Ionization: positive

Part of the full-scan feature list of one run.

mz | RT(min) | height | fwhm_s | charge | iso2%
151.041 | 0.70 | 1.4e2 | 5 | - | -
638.895 | 0.71 | 3.5e2 | 3 | - | -
639.895 | 0.71 | 3.4e2 | 4 | - | -
112.011 | 0.71 | 3.2e2 | 4 | - | -
671.851 | 0.71 | 3.1e2 | 4 | - | -
200.979 | 0.71 | 2.9e2 | 5 | - | -
669.847 | 0.71 | 2.9e2 | 3 | - | -
243.027 | 0.71 | 2.8e2 | 4 | - | -
382.938 | 0.71 | 2.7e2 | 3 | - | -
642.889 | 0.71 | 2.6e2 | 4 | - | -
670.849 | 0.71 | 2.3e2 | 3 | - | -
384.939 | 0.71 | 2.1e2 | 3 | - | -
224.999 | 0.71 | 2.0e2 | 4 | - | -
383.941 | 0.71 | 1.7e2 | 3 | - | -
183.971 | 0.71 | 1.6e2 | 4 | - | -
170.072 | 0.71 | 1.6e2 | 5 | 1 | 17
643.876 | 0.71 | 1.6e2 | 3 | - | -
128.025 | 0.71 | 1.5e2 | 5 | - | -
673.846 | 0.71 | 1.3e2 | 3 | - | -
700.814 | 0.71 | 1.2e2 | 3 | - | -
385.927 | 0.71 | 1.1e2 | 3 | - | -
112.974 | 0.71 | 1.1e2 | 4 | - | -
244.028 | 0.71 | 1.1e2 | 4 | - | -
414.895 | 0.71 | 1.1e2 | 4 | - | -
524.911 | 0.71 | 1.0e2 | 3 | - | -
245.028 | 0.71 | 1.0e2 | 3 | - | -
130.045 | 0.71 | 9.7e1 | 4 | - | -
613.889 | 0.71 | 9.7e1 | 3 | - | -
526.910 | 0.71 | 9.2e1 | 4 | - | -
612.900 | 0.71 | 8.7e1 | 3 | - | -
441.889 | 0.71 | 8.0e1 | 4 | - | -
269.958 | 0.71 | 7.8e1 | 4 | - | -
131.045 | 0.71 | 7.4e1 | 4 | - | -
754.877 | 0.71 | 7.0e1 | 3 | - | -
614.887 | 0.71 | 6.3e1 | 3 | - | -
123.047 | 0.71 | 6.1e1 | 4 | - | -
110.002 | 0.72 | 8.3e2 | 3 | - | -
182.968 | 0.72 | 4.3e2 | 4 | - | -
129.043 | 0.72 | 4.0e2 | 4 | - | -
641.888 | 0.72 | 3.1e2 | 4 | - | -
254.950 | 0.72 | 2.9e2 | 5 | - | -
213.923 | 0.72 | 2.8e2 | 4 | - | -
225.996 | 0.72 | 2.2e2 | 4 | - | -
413.894 | 0.72 | 2.1e2 | 4 | - | -
672.845 | 0.72 | 1.8e2 | 4 | - | -
268.956 | 0.72 | 1.8e2 | 4 | - | -
184.967 | 0.72 | 1.5e2 | 4 | - | -
114.994 | 0.72 | 1.4e2 | 5 | - | -
410.937 | 0.72 | 1.1e2 | 4 | - | -
415.891 | 0.72 | 1.1e2 | 4 | - | -
701.804 | 0.72 | 8.9e1 | 3 | - | -
444.848 | 0.72 | 8.8e1 | 4 | - | -
557.865 | 0.72 | 7.2e1 | 4 | - | -
702.811 | 0.72 | 7.1e1 | 4 | - | -
110.269 | 0.72 | 6.3e1 | 3 | - | -
100.030 | 0.72 | 6.0e1 | 4 | - | -
111.014 | 0.73 | 3.1e2 | 5 | - | -
140.967 | 0.73 | 3.1e2 | 5 | 1 | -
202.980 | 0.73 | 1.0e2 | 3 | - | -
201.983 | 0.73 | 9.6e1 | 4 | - | -
270.956 | 0.73 | 9.5e1 | 4 | - | -
231.933 | 0.73 | 9.4e1 | 4 | - | -
610.905 | 0.73 | 6.5e1 | 4 | - | -
256.949 | 0.73 | 6.0e1 | 3 | - | -
273.983 | 0.74 | 8.6e1 | 3 | - | -
274.883 | 0.78 | 4.6e2 | 3 | - | -
208.893 | 0.78 | 3.5e2 | 3 | - | -
526.766 | 0.78 | 2.8e2 | 3 | - | -
442.807 | 0.78 | 2.1e2 | 3 | - | -
190.920 | 0.78 | 1.7e2 | 2 | - | -
276.882 | 0.78 | 1.3e2 | 3 | - | -
426.831 | 0.78 | 1.0e2 | 3 | - | -
358.845 | 0.78 | 1.0e2 | 3 | - | -
616.689 | 0.79 | 2.3e2 | 2 | - | -
700.648 | 0.79 | 1.9e2 | 2 | - | -
800.583 | 0.79 | 9.5e1 | 2 | - | -
290.854 | 0.80 | 2.3e3 | 3 | - | -
206.889 | 0.80 | 1.4e3 | 3 | - | -
122.928 | 0.80 | 9.9e2 | 4 | - | -
292.856 | 0.80 | 7.6e2 | 3 | - | -
542.741 | 0.80 | 3.3e2 | 3 | - | -
204.878 | 0.82 | 2.1e2 | 2 | - | -
185.039 | 0.83 | 4.5e2 | 3 | - | -
222.036 | 0.83 | 2.0e2 | 3 | - | -
175.125 | 0.83 | 1.2e2 | 2 | - | -
296.077 | 0.83 | 1.0e2 | 2 | - | -
105.115 | 0.83 | 9.6e1 | 2 | - | -
186.025 | 0.85 | 1.6e2 | 2 | - | -
148.062 | 0.85 | 5.8e2 | 3 | - | -
130.051 | 0.85 | 4.9e2 | 4 | - | -
258.120 | 0.85 | 1.6e2 | 4 | - | -
102.058 | 0.85 | 1.5e2 | 4 | - | -
147.080 | 0.86 | 5.0e2 | 3 | - | -
215.025 | 0.86 | 2.7e2 | 3 | - | -
104.074 | 0.86 | 2.0e2 | 2 | - | -
149.071 | 0.86 | 7.5e1 | 3 | - | -
134.054 | 0.87 | 6.9e1 | 8 | - | -
104.108 | 0.88 | 2.5e2 | 4 | - | -
219.033 | 0.88 | 2.4e2 | 3 | - | -
203.058 | 0.88 | 9.9e1 | 3 | - | -
455.123 | 0.89 | 9.0e2 | 3 | 1 | -
138.058 | 0.90 | 3.2e2 | 2 | - | -
263.022 | 0.91 | 6.2e2 | 9 | - | -
265.027 | 0.91 | 6.9e1 | 2 | - | -
543.142 | 0.92 | 6.5e2 | 3 | 1 | -
276.127 | 0.92 | 4.8e2 | 3 | - | -
116.072 | 0.92 | 4.6e2 | 2 | - | -
325.121 | 0.92 | 3.9e2 | 2 | - | -
335.072 | 0.92 | 3.7e2 | 3 | - | -
490.191 | 0.92 | 3.4e2 | 3 | - | -
489.203 | 0.92 | 2.7e2 | 4 | - | -
277.113 | 0.92 | 1.9e2 | 2 | - | -
503.219 | 0.92 | 1.8e2 | 2 | - | -
161.098 | 0.92 | 1.4e2 | 3 | - | -
145.056 | 0.92 | 1.2e2 | 4 | - | -
123.060 | 0.92 | 1.1e2 | 3 | - | -
163.066 | 0.92 | 8.5e1 | 3 | - | -
527.169 | 0.92 | 8.1e1 | 3 | - | -
666.192 | 0.92 | 7.1e1 | 2 | - | -
264.030 | 0.92 | 6.6e1 | 8 | - | -
348.077 | 0.93 | 9.0e2 | 3 | - | -
127.044 | 0.93 | 2.0e2 | 4 | - | -
343.133 | 0.93 | 1.9e2 | 3 | - | -
476.176 | 0.93 | 9.9e1 | 3 | - | -
706.194 | 0.93 | 7.8e1 | 3 | - | -
1749.557 | 0.93 | 6.7e1 | 2 | - | -
1066.329 | 0.93 | 6.5e1 | 3 | - | -
381.071 | 0.94 | 3.4e3 | 3 | - | -
365.112 | 0.94 | 8.4e2 | 4 | - | -
382.090 | 0.94 | 7.8e2 | 6 | - | -
383.089 | 0.94 | 6.5e2 | 5 | 1 | -
723.208 | 0.94 | 4.4e2 | 4 | 1 | -
366.120 | 0.94 | 1.5e2 | 4 | - | -
1407.459 | 0.94 | 9.2e1 | 2 | - | -
643.183 | 0.94 | 7.7e1 | 3 | - | -
696.232 | 0.94 | 6.0e1 | 2 | - | -
460.212 | 0.95 | 4.7e2 | 3 | 1 | -
738.158 | 0.95 | 6.2e1 | 4 | 1 | -
118.090 | 0.96 | 3.6e2 | 3 | - | -
247.051 | 0.96 | 1.3e2 | 14 | - | -
277.040 | 0.96 | 1.8e2 | 8 | - | -
859.132 | 0.96 | 1.0e2 | 3 | 1 | -
130.056 | 0.97 | 1.1e2 | 14 | - | -
585.115 | 0.97 | 7.4e1 | 4 | - | -
242.996 | 0.98 | 5.2e2 | 3 | - | -
517.012 | 0.98 | 1.5e2 | 5 | - | -
227.025 | 0.98 | 1.0e2 | 2 | - | -
517.016 | 0.99 | 1.4e2 | 9 | - | -
276.126 | 1.23 | 7.5e1 | 3 | - | -
118.090 | 1.32 | 2.1e2 | 3 | - | -
348.075 | 1.33 | 9.9e2 | 3 | 1 | -
277.038 | 1.33 | 1.5e2 | 4 | - | -
364.077 | 1.34 | 9.7e1 | 3 | - | -
161.097 | 1.34 | 8.2e1 | 2 | - | -
133.037 | 1.43 | 9.3e1 | 6 | - | -
150.062 | 1.44 | 1.7e2 | 4 | - | -
242.997 | 1.49 | 2.3e2 | 5 | - | -
227.024 | 1.49 | 8.3e1 | 4 | - | -
169.018 | 1.50 | 2.4e2 | 4 | 1 | 3
143.039 | 1.50 | 8.2e1 | 6 | - | -
113.028 | 1.50 | 7.9e1 | 3 | - | -
222.068 | 1.50 | 7.1e1 | 3 | - | -
125.028 | 1.50 | 6.5e1 | 4 | - | -
157.020 | 1.51 | 8.2e1 | 4 | - | -
215.020 | 1.51 | 7.2e1 | 4 | - | -
129.022 | 1.52 | 2.6e2 | 5 | - | -
393.994 | 1.52 | 2.5e2 | 5 | 1 | -
437.983 | 1.52 | 2.4e2 | 4 | - | -
139.007 | 1.52 | 2.4e2 | 5 | 1 | -
438.992 | 1.52 | 1.9e2 | 4 | 1 | 34
215.024 | 1.52 | 9.6e1 | 4 | - | -
111.012 | 1.52 | 8.5e1 | 5 | - | -
230.997 | 1.53 | 9.7e1 | 5 | - | -
337.098 | 1.55 | 2.7e2 | 5 | 2 | -
673.189 | 1.56 | 7.8e1 | 5 | - | -
141.965 | 1.79 | 6.8e1 | 18 | - | -
130.054 | 1.80 | 7.4e1 | 4 | - | -
322.091 | 1.81 | 4.2e2 | 3 | 2 | -
643.179 | 1.81 | 2.9e2 | 3 | 1 | -
130.057 | 1.81 | 8.2e1 | 6 | - | -
322.599 | 1.82 | 9.5e1 | 4 | - | -
332.143 | 1.84 | 1.4e2 | 3 | - | -
113.040 | 1.84 | 8.5e1 | 5 | - | -
229.164 | 1.84 | 7.6e1 | 4 | - | -
182.083 | 1.88 | 6.4e2 | 5 | - | -
165.058 | 1.88 | 4.2e2 | 5 | - | -
136.079 | 1.88 | 2.2e2 | 5 | - | -
123.048 | 1.88 | 8.1e1 | 4 | 1 | -
147.052 | 1.88 | 7.6e1 | 5 | - | -
307.088 | 1.89 | 2.2e2 | 3 | 1 | -
613.171 | 1.89 | 1.9e2 | 2 | - | -
408.007 | 1.89 | 1.1e2 | 4 | - | -
183.091 | 1.89 | 1.1e2 | 5 | - | -
101.027 | 1.89 | 1.7e2 | 5 | - | -
289.982 | 1.89 | 6.6e1 | 5 | - | -
241.162 | 1.89 | 6.4e1 | 7 | 1 | -
132.103 | 1.96 | 4.4e2 | 6 | - | -
348.078 | 1.96 | 2.8e2 | 3 | - | -
269.118 | 1.98 | 3.3e2 | 4 | - | -
136.065 | 1.98 | 2.9e2 | 3 | 1 | -
